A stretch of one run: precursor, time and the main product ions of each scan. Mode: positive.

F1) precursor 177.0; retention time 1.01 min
106.9;20 121.0;43 122.9;100
124.9;16 132.9;16 140.0;24
141.0;82 142.0;21 149.9;14
151.0;26 157.0;62 159.0;78
160.1;16 166.5;15 169.0;16
175.0;70 175.0;14 177.0;55

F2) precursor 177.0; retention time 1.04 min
113.0;13 117.0;13 122.9;13
122.9;81 124.9;14 130.0;13
139.0;38 141.0;86 155.0;15
157.0;34 158.0;15 159.0;100
160.0;26 161.0;16 168.9;13
169.0;14 175.0;85 177.0;84

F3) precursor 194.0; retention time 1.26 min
69.9;14 107.9;15 116.9;37
117.9;16 120.9;16 122.9;46
129.0;15 137.0;16 139.0;19
139.0;29 141.0;36 153.0;24
156.9;23 157.0;16 158.0;18
159.0;100 165.0;16 177.0;37

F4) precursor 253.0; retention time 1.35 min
140.9;22 157.0;28 158.9;37
173.9;18 192.0;19 198.9;46
203.9;16 208.0;17 216.9;22
218.9;28 222.4;27 234.9;56
236.0;17 236.9;44 237.9;17
239.9;16 248.9;18 253.0;100

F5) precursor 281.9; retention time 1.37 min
109.1;19 111.1;18 182.9;17
198.9;17 227.9;25 230.9;20
231.4;20 234.9;23 242.9;17
245.9;25 251.9;19 251.9;20
262.9;45 263.9;100 264.9;27
267.9;19 278.9;23 281.9;26

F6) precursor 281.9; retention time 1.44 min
191.0;21 192.9;21 193.9;26
195.4;22 196.9;19 198.9;20
200.9;22 210.9;20 227.9;33
230.9;20 234.9;21 237.9;32
243.4;21 245.9;23 260.9;23
263.9;100 264.9;29 281.9;22

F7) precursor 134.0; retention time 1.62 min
89.0;38 89.5;24 91.1;16
98.0;37 98.0;29 98.5;16
105.1;16 107.0;33 107.5;16
116.0;43 118.0;15 120.9;18
121.1;15 124.0;15 125.0;49
125.5;17 126.0;17 134.0;100

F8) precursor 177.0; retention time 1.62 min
89.9;15 102.0;19 105.1;13
120.0;16 122.9;80 139.0;25
141.0;91 142.9;13 147.9;16
151.0;18 155.0;13 157.0;40
159.0;62 160.0;23 169.0;14
173.0;13 175.0;47 177.0;100

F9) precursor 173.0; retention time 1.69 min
89.0;32 98.0;34 107.0;32
116.0;39 116.9;43 117.9;20
125.0;58 134.0;100 134.9;96
135.0;20 135.9;44 139.0;96
143.0;66 146.0;34 153.0;26
157.0;97 162.0;21 173.0;35

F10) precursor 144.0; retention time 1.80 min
89.0;22 90.0;18 98.0;18
102.0;20 105.0;19 107.0;25
116.0;28 116.9;15 120.9;13
125.0;27 134.0;100 134.5;19
134.9;31 135.0;6 140.1;11

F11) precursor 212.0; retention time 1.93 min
98.0;12 99.0;11 107.0;20
116.5;12 117.1;11 125.0;28
126.0;12 127.0;11 134.0;100
143.0;51 143.5;13 147.9;11
155.0;23 166.9;12 172.0;14
174.0;11 204.9;12 211.9;11

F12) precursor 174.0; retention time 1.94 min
98.0;40 116.0;53 116.0;19
125.0;46 126.0;21 134.0;65
134.5;34 135.0;20 135.5;20
139.0;41 143.0;96 155.0;29
156.0;18 157.0;100 159.0;28
164.0;22 167.0;19 171.0;18

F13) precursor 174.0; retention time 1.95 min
89.0;44 108.0;18 109.0;18
109.5;19 116.0;58 125.0;57
134.0;100 134.0;18 134.9;41
135.0;30 139.0;86 143.0;74
143.5;18 146.0;20 151.0;18
157.0;72 158.0;31 164.0;29

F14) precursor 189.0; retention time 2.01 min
104.0;10 116.9;36 117.9;11
118.9;9 118.9;12 119.0;6
134.1;12 134.9;100 136.9;11
149.1;12 153.0;10 156.9;5
161.9;13 167.0;12 171.0;14
171.5;12

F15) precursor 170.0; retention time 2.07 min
60.5;13 111.0;13 116.9;42
117.9;15 118.9;12 123.0;14
125.0;17 129.0;13 134.5;18
134.9;100 135.9;19 137.0;14
142.0;17 143.0;19 148.1;14
149.0;11 153.0;23 155.0;11

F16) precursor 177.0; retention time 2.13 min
96.9;15 121.9;15 122.9;67
134.0;16 138.0;14 139.0;34
140.0;23 141.0;100 143.0;16
150.0;13 153.0;15 157.0;47
159.0;66 160.0;15 167.0;13
170.0;13 175.0;54 177.0;28

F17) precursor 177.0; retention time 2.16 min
116.9;15 121.0;35 122.9;66
123.9;18 135.0;15 139.0;39
139.0;42 140.0;27 141.0;69
141.9;13 151.0;37 155.0;17
157.0;38 158.0;25 159.0;100
160.0;13 175.0;57 177.0;67

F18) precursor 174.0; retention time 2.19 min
98.0;11 99.0;11 107.0;22
116.0;32 125.0;29 125.5;11
134.0;72 134.9;17 135.0;14
136.9;22 139.0;37 141.0;17
143.0;61 151.9;12 153.0;14
157.0;100 164.0;22 174.0;11

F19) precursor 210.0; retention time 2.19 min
98.0;25 107.0;24 116.0;55
116.9;29 122.9;23 125.0;37
125.5;27 126.0;23 134.0;100
134.5;23 139.0;42 143.0;46
152.9;33 164.0;43 168.9;39
173.0;24 186.9;33 204.9;25

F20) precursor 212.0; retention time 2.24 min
98.0;26 98.0;13 107.0;24
116.0;23 125.0;33 126.0;21
134.0;100 134.5;16 143.0;57
144.0;12 145.5;12 155.0;13
164.0;18 173.0;13 173.9;11
174.0;12 191.9;18 200.9;20

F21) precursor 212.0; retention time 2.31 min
107.0;29 107.5;19 117.0;20
125.0;43 134.0;100 134.9;24
135.0;23 138.9;17 143.0;39
146.0;17 147.4;17 165.0;19
165.9;17 173.5;18 173.9;18
186.9;23 201.0;17 209.0;17

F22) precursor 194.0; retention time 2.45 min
121.9;16 122.9;30 125.0;15
132.4;21 134.9;28 135.0;24
138.9;18 139.0;31 141.0;67
142.0;19 153.0;20 159.0;33
171.0;23 173.0;23 175.0;18
177.0;100 179.0;15 194.0;17

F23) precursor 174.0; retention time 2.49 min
89.0;33 98.0;17 101.9;25
107.0;35 116.0;45 117.0;16
125.0;35 134.0;93 134.5;16
134.9;17 136.9;19 138.0;20
139.0;29 143.0;47 153.0;27
155.5;18 157.0;100 164.0;19

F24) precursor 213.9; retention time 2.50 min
90.0;18 107.0;37 116.9;26
117.0;19 123.1;19 126.0;18
134.0;100 134.9;26 135.0;19
143.0;54 143.5;18 145.0;18
153.0;20 156.0;22 157.0;30
167.9;18 179.0;21 183.9;35

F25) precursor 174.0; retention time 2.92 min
99.0;27 107.0;20 114.0;18
117.5;25 121.0;34 125.0;56
127.0;32 134.0;57 134.5;21
139.0;28 139.9;29 140.5;20
143.5;21 145.5;19 157.0;100
163.0;18 171.0;22 172.0;18

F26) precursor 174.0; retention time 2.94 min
98.0;17 105.1;17 107.0;23
107.5;18 118.9;19 126.0;19
127.1;16 134.0;59 135.0;20
136.9;17 136.9;18 138.9;77
143.0;25 145.0;19 153.0;31
157.0;100 158.0;30 171.0;17

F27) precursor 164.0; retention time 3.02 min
89.0;20 98.0;28 107.0;18
116.0;29 116.9;18 117.9;20
118.1;18 134.0;100 134.1;21
134.9;20 135.0;19 136.0;18
143.0;41 143.5;17 144.0;17
146.0;27 148.9;25 164.0;24

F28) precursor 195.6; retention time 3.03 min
85.1;16 104.0;16 116.9;19
123.0;18 125.9;21 129.1;17
135.9;17 138.9;21 141.0;39
142.0;17 150.0;17 153.0;18
156.9;21 159.0;67 160.9;17
171.0;18 177.0;100 184.5;27

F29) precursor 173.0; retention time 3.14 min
107.0;26 112.0;23 116.0;29
116.5;26 116.9;42 117.0;24
125.0;48 127.4;23 127.9;27
134.0;73 134.9;81 135.0;64
139.0;44 153.0;22 157.0;100
157.0;26 164.0;29 173.0;25

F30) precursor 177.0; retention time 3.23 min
101.0;16 121.0;83 122.9;70
124.9;14 139.0;56 140.0;26
141.0;78 145.0;15 151.0;28
151.0;14 154.9;14 157.0;25
158.0;16 159.0;100 165.0;14
172.0;17 175.0;60 177.0;88

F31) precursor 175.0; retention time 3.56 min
89.0;31 107.5;17 108.0;18
121.9;19 122.9;75 125.0;17
132.9;17 134.0;33 134.5;17
139.0;78 141.0;96 143.0;26
151.0;19 155.0;20 157.0;60
159.0;36 169.0;24 175.0;100

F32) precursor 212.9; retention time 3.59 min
98.0;22 107.0;32 124.9;24
125.5;25 127.5;20 134.0;100
134.5;23 134.9;37 135.0;21
136.9;29 143.0;21 156.9;22
162.0;25 171.0;21 173.0;24
194.0;22 210.0;27 211.4;24

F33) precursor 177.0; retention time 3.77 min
98.0;16 107.0;19 116.9;16
121.0;44 122.9;19 122.9;100
127.9;18 134.9;18 139.0;70
140.0;27 141.0;40 144.0;21
151.0;30 157.0;45 159.0;64
169.0;16 175.0;30 177.0;95

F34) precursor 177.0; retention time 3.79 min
116.0;16 120.0;16 121.0;45
122.9;42 123.9;29 133.0;16
134.9;13 139.0;36 140.0;13
140.0;19 141.0;97 142.0;14
150.0;13 151.0;14 157.0;40
159.0;84 175.0;45 177.0;100

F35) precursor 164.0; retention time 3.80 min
98.0;18 107.0;49 109.9;18
116.0;19 116.9;19 119.0;18
122.0;29 122.0;19 125.0;49
134.0;87 135.1;17 136.0;19
136.9;18 143.0;100 144.0;19
156.0;21 157.0;18 164.0;18

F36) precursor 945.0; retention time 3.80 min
253.1;25 704.2;27 739.9;24
752.0;22 800.9;19 803.9;24
820.6;23 827.7;19 847.7;17
926.8;10 941.0;11 945.0;100

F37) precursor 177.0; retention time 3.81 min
101.9;35 115.9;15 121.0;40
122.9;63 132.0;18 134.0;19
139.0;66 140.0;16 141.0;70
142.0;16 147.1;16 154.5;19
155.0;19 157.0;38 159.0;100
160.0;29 175.0;86 177.0;78

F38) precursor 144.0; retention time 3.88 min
79.9;6 85.0;12 98.0;37
98.1;6 101.9;10 107.0;27
110.0;16 114.0;15 116.0;30
120.9;11 122.0;10 125.0;38
126.2;6 132.0;16 134.0;100
134.5;29 134.9;16 144.0;16

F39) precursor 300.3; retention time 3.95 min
66.7;20 140.1;100 141.1;20
160.9;19 171.1;22 174.6;20
207.7;30 222.4;20 233.9;20
239.9;20 243.9;19 247.1;19
260.9;21 263.7;30 270.9;22
271.9;21 280.9;32 281.0;21

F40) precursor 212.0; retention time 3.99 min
107.0;19 110.0;17 116.0;30
117.0;17 123.4;17 125.0;20
127.0;19 133.9;17 134.0;100
134.5;19 143.0;51 146.4;16
155.9;16 155.9;20 168.9;17
178.9;17 183.0;18 192.4;17

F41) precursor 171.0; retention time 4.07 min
89.0;20 98.0;16 114.0;16
116.9;46 117.9;17 118.9;15
125.0;14 127.9;16 134.0;36
134.5;20 134.9;100 135.0;14
143.0;18 153.0;39 154.0;16
155.0;13 164.0;14 171.0;22

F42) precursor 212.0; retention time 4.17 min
95.1;23 98.5;25 105.0;20
107.0;23 116.0;44 116.5;20
125.0;38 134.0;100 134.5;21
143.0;20 143.5;21 150.5;20
164.0;20 164.5;21 164.9;21
184.9;22 193.9;20 201.4;20

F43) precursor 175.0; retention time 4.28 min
107.0;14 116.0;31 116.5;15
116.9;26 121.0;47 122.9;45
134.9;16 139.0;62 141.0;42
143.0;30 151.0;24 155.0;15
157.0;23 159.0;100 161.9;15
163.0;16 169.0;30 175.0;81

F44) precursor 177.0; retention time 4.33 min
64.0;16 96.9;14 102.0;27
104.9;14 118.0;14 122.9;82
139.0;43 141.0;100 142.0;20
151.0;22 153.0;17 157.0;30
159.0;76 167.0;18 171.0;15
173.5;16 175.0;47 177.0;99

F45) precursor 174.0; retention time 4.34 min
89.0;23 89.4;19 109.0;37
115.0;19 116.9;19 118.0;21
123.0;26 129.4;20 134.0;100
135.0;20 139.0;51 143.0;21
144.0;32 146.0;30 154.0;27
157.0;48 158.0;22 163.5;20

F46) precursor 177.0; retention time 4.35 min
91.1;20 102.0;20 119.4;15
121.0;38 122.9;63 131.0;17
133.0;17 139.0;39 141.0;72
151.0;39 153.5;17 157.0;21
159.0;54 160.0;26 168.9;16
169.0;21 175.0;58 177.0;100

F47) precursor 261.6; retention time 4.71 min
105.1;28 107.1;22 131.1;25
146.1;33 187.2;21 187.6;30
199.1;29 200.6;28 203.6;26
221.6;30 224.6;23 230.6;41
235.6;24 243.6;100 244.1;30
252.6;28 253.1;26 253.6;21

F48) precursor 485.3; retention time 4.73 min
181.1;8 319.2;16 337.3;36
338.3;12 390.1;8 403.5;9
410.1;9 412.3;100 413.3;46
430.3;50 431.3;24 446.9;9
448.3;10 449.3;11 449.8;10
450.5;8 466.3;14 467.3;9

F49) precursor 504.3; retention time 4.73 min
156.1;7 220.9;9 259.0;7
264.5;7 322.6;9 341.1;8
365.8;9 409.7;8 416.8;7
418.4;7 447.5;9 460.3;7
466.1;7 467.2;7 478.0;7
478.8;9 488.0;7 504.3;100

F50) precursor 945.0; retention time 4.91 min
80.3;52 130.1;63 159.0;55
237.1;67 687.1;37 748.7;42
752.6;45 763.4;51 777.5;40
778.7;35 785.6;48 789.7;58
795.7;51 830.5;71 849.8;42
866.7;51 907.6;37 945.0;100

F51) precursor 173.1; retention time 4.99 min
93.0;24 107.0;26 113.9;47
116.0;29 116.0;30 125.0;31
134.0;99 134.9;74 135.0;26
139.0;100 143.0;29 152.9;28
157.0;92 170.9;29 171.0;28
171.0;25 171.5;22 173.0;37

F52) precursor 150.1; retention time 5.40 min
62.4;3 91.1;4 93.1;4
106.1;3 108.1;3 117.1;3
118.1;4 120.1;12 121.0;3
121.1;9 122.1;3 129.1;3
134.1;44 135.1;100 136.1;9
137.1;3 138.8;3 150.1;9

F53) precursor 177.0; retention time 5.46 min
61.4;17 107.1;18 117.9;16
120.9;14 123.0;43 134.9;18
139.0;13 141.0;62 142.0;19
151.0;22 152.0;14 154.9;12
157.0;56 159.0;100 161.0;14
172.0;20 175.0;19 177.0;91

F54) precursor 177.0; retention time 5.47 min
90.9;10 102.0;12 105.1;12
121.0;16 122.9;19 125.0;12
128.5;13 134.9;14 135.0;11
139.0;31 139.9;21 141.0;45
151.0;21 157.0;40 158.0;12
159.0;100 175.0;33 177.0;68

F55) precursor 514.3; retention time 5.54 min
125.0;7 133.2;7 184.1;100
185.1;7 186.4;7 258.1;13
263.2;8 326.8;8 333.2;11
382.8;9 384.1;10 386.8;7
417.9;9 434.8;8 435.9;9
442.8;11 484.8;10 514.4;9

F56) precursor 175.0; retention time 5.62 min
91.9;33 113.9;22 120.9;25
122.9;56 125.0;26 129.0;22
132.9;22 135.9;23 136.9;26
138.9;21 139.0;79 141.0;100
153.0;36 157.0;70 159.0;33
164.0;22 167.0;22 175.0;47

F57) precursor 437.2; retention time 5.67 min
133.0;5 285.9;5 303.1;11
306.0;5 314.4;5 317.4;5
318.9;4 332.4;5 334.9;6
339.9;6 341.9;5 344.8;6
351.9;4 360.4;5 413.9;5
435.4;6 437.2;100 437.3;5

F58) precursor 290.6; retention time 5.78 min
104.1;37 113.0;18 125.0;47
125.1;20 129.5;23 138.5;27
157.5;21 166.1;22 166.5;46
174.0;21 181.0;28 184.1;100
211.0;28 223.1;18 240.1;26
253.6;26 260.9;18 269.9;24

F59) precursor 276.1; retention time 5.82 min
104.0;20 131.0;25 141.0;23
147.0;44 149.0;22 156.0;100
168.0;22 180.9;24 194.9;20
212.0;23 213.4;22 217.0;28
224.9;23 230.0;21 235.0;20
236.9;28 243.5;20 245.4;23

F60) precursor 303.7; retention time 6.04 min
104.1;21 125.0;20 130.0;19
138.5;52 148.5;17 157.5;22
159.1;16 162.9;37 181.0;19
181.0;24 184.1;100 231.9;16
240.1;77 252.9;16 265.1;17
295.1;18 296.1;16 302.1;16

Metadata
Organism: Acropora yongei
Mass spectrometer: maXis
Material: coral tissue extract
Extract: 70% methanol
Method: C18 UPLC, positive ESI, maXis Q-TOF
Title: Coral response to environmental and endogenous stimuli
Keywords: coral, bleaching, growth, ontogeny
Accession: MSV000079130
